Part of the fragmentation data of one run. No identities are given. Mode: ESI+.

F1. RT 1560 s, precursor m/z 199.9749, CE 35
strong (>30%): 159.052
weak (<5%): 100.052 176.897

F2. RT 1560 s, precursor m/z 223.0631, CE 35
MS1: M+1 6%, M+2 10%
strong (>30%): 208.111
medium (5-30%): 183.002 207.089 210.057
weak (<5%): 194.074 200.941 209.197

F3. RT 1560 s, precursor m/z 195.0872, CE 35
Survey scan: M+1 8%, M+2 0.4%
strong (>30%): 138.158 139.175 154.978
medium (5-30%): 152.096 178.119
weak (<5%): 89.008 111.081 114.039 124.087 137.161 149.993 151.109 160.150 167.947 172.946 179.083 186.969

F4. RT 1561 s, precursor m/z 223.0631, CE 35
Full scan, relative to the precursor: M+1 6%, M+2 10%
strong (>30%): 209.035
medium (5-30%): 184.052 211.121
weak (<5%): 183.035 195.079 207.159 210.113

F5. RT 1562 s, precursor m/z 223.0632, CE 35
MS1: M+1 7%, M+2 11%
strong (>30%): 207.082
medium (5-30%): 208.096 209.024
weak (<5%): 183.097 210.019

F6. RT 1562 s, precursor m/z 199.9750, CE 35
strong (>30%): 158.972
weak (<5%): 100.075 176.838

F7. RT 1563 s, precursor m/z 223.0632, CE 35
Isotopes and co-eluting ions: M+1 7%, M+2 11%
strong (>30%): 208.085
medium (5-30%): 183.057 207.108 210.052
weak (<5%): 200.977 209.218

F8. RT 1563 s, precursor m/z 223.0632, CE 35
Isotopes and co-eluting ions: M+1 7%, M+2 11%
strong (>30%): 209.007
medium (5-30%): 184.071 211.114
weak (<5%): 183.015 207.162

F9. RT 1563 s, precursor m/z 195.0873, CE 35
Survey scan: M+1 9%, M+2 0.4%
strong (>30%): 138.097 139.086 154.956
medium (5-30%): 152.063 178.177
weak (<5%): 110.127 124.135 134.157 151.173 168.131 172.905 175.208 179.119 186.792

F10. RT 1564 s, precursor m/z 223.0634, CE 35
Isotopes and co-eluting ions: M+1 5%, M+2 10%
strong (>30%): 207.070
medium (5-30%): 208.159 209.061
weak (<5%): 182.974 210.017

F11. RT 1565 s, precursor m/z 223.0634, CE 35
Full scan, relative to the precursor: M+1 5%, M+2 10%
strong (>30%): 208.092
medium (5-30%): 182.952 207.221 210.114
weak (<5%): 200.975 209.157

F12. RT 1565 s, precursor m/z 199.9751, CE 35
strong (>30%): 158.973
medium (5-30%): 74.081
weak (<5%): 176.913

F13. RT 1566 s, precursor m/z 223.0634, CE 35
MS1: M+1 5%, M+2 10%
strong (>30%): 209.062
medium (5-30%): 184.116 211.095
weak (<5%): 183.130 207.107 210.072

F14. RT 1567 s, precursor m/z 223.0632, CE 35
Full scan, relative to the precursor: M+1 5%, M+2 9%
strong (>30%): 207.052
medium (5-30%): 208.072 209.045
weak (<5%): 183.100 210.018

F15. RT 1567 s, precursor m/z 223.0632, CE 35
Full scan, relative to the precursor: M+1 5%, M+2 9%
strong (>30%): 208.105
medium (5-30%): 183.053 210.046
weak (<5%): 200.899 209.210

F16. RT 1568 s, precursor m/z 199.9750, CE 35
strong (>30%): 158.959
medium (5-30%): 74.118
weak (<5%): 100.085 176.820

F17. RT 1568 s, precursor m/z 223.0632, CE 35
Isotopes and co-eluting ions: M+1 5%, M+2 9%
strong (>30%): 209.078
medium (5-30%): 183.987 211.031
weak (<5%): 182.971 207.237 210.260

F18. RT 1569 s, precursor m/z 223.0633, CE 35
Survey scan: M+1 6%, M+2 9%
strong (>30%): 207.098
medium (5-30%): 208.145 209.051
weak (<5%): 183.007 210.134

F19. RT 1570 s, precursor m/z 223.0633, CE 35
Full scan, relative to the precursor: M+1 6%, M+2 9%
strong (>30%): 208.137
medium (5-30%): 183.004 207.174 210.094
weak (<5%): 200.802 209.236

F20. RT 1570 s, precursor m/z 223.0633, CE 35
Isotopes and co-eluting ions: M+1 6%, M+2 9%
strong (>30%): 209.020
medium (5-30%): 184.036 211.063
weak (<5%): 182.970 207.140 210.180

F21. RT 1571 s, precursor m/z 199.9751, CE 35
strong (>30%): 159.032
medium (5-30%): 74.093
weak (<5%): 176.821

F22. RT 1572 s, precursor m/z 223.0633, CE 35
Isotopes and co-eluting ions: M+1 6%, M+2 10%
strong (>30%): 207.127
medium (5-30%): 208.096 209.068
weak (<5%): 183.084 210.056

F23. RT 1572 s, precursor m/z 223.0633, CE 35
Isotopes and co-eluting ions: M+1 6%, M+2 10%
strong (>30%): 208.077
medium (5-30%): 183.056 207.230 210.034
weak (<5%): 200.834 209.212

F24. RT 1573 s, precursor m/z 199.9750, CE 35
strong (>30%): 158.969
medium (5-30%): 74.113
weak (<5%): 100.088 176.765

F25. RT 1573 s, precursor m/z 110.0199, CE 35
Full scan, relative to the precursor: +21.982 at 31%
strong (>30%): 68.994 82.012 82.985 102.910

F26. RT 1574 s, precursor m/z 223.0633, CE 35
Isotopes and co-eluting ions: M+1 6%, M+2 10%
strong (>30%): 207.080
medium (5-30%): 208.147 209.076
weak (<5%): 183.105 210.116

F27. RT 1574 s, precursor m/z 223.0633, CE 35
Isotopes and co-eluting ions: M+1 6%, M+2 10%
strong (>30%): 208.109
medium (5-30%): 182.998 210.009
weak (<5%): 209.242

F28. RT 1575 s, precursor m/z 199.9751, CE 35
strong (>30%): 158.979
medium (5-30%): 74.097
weak (<5%): 100.084 176.881

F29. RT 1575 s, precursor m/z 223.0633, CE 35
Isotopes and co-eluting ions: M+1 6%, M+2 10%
strong (>30%): 209.057
medium (5-30%): 184.064 211.124
weak (<5%): 183.109 207.194 209.885

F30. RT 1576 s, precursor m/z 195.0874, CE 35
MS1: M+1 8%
strong (>30%): 138.039 139.074 155.006
medium (5-30%): 178.091
weak (<5%): 90.127 110.050 111.114 134.161 151.063 152.160 164.173 168.128 172.926

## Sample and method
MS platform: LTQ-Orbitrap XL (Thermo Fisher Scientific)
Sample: blank injection
Project: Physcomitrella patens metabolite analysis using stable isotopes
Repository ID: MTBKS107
